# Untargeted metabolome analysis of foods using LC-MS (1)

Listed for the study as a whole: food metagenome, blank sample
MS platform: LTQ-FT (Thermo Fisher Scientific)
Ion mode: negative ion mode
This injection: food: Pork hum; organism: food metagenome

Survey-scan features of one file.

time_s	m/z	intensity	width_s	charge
3853	673.228	2.7e4	20	-
3853	612.651	2.7e4	25	-
3853	563.836	2.4e4	23	-
3853	1003.438	2.2e4	19	1
3853	518.467	2.0e4	25	-
3853	847.071	1.9e4	23	-
3853	1100.498	1.9e4	20	2
3853	966.129	1.6e4	23	-
3853	957.545	1.5e4	16	1
3853	1354.012	1.5e4	23	-
3853	841.136	1.4e4	16	-
3853	520.716	1.4e4	25	-
3853	483.073	1.4e4	23	-
3853	671.972	1.4e4	27	-
3853	481.781	1.3e4	20	-
3853	1343.910	1.3e4	23	-
3853	518.840	1.3e4	25	-
3853	518.094	1.3e4	23	-
3853	1006.486	1.2e4	19	-
3853	1348.941	1.2e4	29	-
3853	480.175	1.2e4	23	-
3853	958.463	1.2e4	27	-
3855	1020.503	4.4e4	21	1
3855	1055.486	2.7e4	21	1
3855	1124.128	2.6e4	27	-
3855	1127.648	2.3e4	27	-
3855	1103.438	1.4e4	25	1
3855	1437.205	1.4e4	14	2
3855	613.833	1.4e4	20	-
3857	957.472	4.0e4	21	1
3857	1120.631	2.7e4	27	-
3857	1122.377	1.8e4	29	-
3857	1125.886	1.7e4	25	-
3857	1334.707	1.3e4	20	1
3857	1041.470	1.3e4	23	1
3859	1047.540	4.1e4	23	-
3859	1287.753	3.4e4	16	1
3862	973.504	2.6e4	18	1
3864	1333.701	1.7e4	30	-
3866	329.234	3.1e4	23	1
3868	971.488	1.6e4	16	1
3871	375.185	5.7e4	24	1
3873	492.273	3.3e4	19	1
3880	327.218	1.6e4	30	1
3888	1071.538	2.7e4	22	1
3888	923.466	2.4e4	22	1
3888	1025.531	1.5e4	22	1
3891	1043.505	2.2e4	17	1
3891	1115.529	2.0e4	68	1
3891	959.442	1.2e4	24	1
3894	345.228	1.5e4	19	-
3896	969.471	6.5e4	20	1
3896	1117.545	1.2e4	16	1
3898	955.491	4.5e4	14	1
3898	1001.497	3.9e4	16	1
3900	1073.519	4.4e4	15	1
3903	927.461	3.9e4	17	1
3903	1091.522	3.8e4	26	1
3903	391.180	3.2e4	24	1
3903	492.274	3.2e4	17	1
3903	1093.583	2.3e4	17	1
3903	896.481	2.2e4	13	2
3903	999.482	2.1e4	20	1
3905	1055.545	5.3e4	28	-
3905	1009.480	2.5e4	11	-
3905	1041.461	1.7e4	25	-
3905	1057.553	1.5e4	15	-
3905	1057.434	1.3e4	15	-
3907	957.453	3.9e4	12	1
3907	1001.534	2.6e4	17	1
3907	1303.695	2.5e4	15	1
3907	1241.748	2.2e4	14	1
3907	191.507	2.1e4	19	-
3907	957.559	1.8e4	14	1
3909	958.544	1.8e4	25	-
3909	1287.700	1.6e4	15	1
3909	911.534	1.3e4	17	1
3911	976.510	2.0e4	28	-
3911	394.615	1.6e4	10	-
3911	611.608	1.4e4	17	-
3911	957.582	1.3e4	21	1
3913	1056.549	2.9e4	28	-
3913	450.226	1.4e4	28	-
3915	197.509	7.4e4	10	-
3915	1333.708	1.5e4	14	1
3915	958.446	1.2e4	17	-
3917	394.601	1.5e4	21	-
3917	451.074	1.4e4	27	-
3919	1413.785	3.8e4	11	-
3919	690.538	2.7e4	11	-
3919	613.820	2.7e4	17	-
3921	1413.282	4.5e4	17	1
3921	197.710	3.3e4	17	-
3923	977.434	1.2e4	22	-
3923	1011.507	1.2e4	19	-
3928	963.477	2.6e4	21	1
3928	1329.804	2.3e4	29	1
3928	1025.478	2.2e4	43	-
3928	181.072	1.7e4	56	-
3930	1009.502	7.3e4	47	1
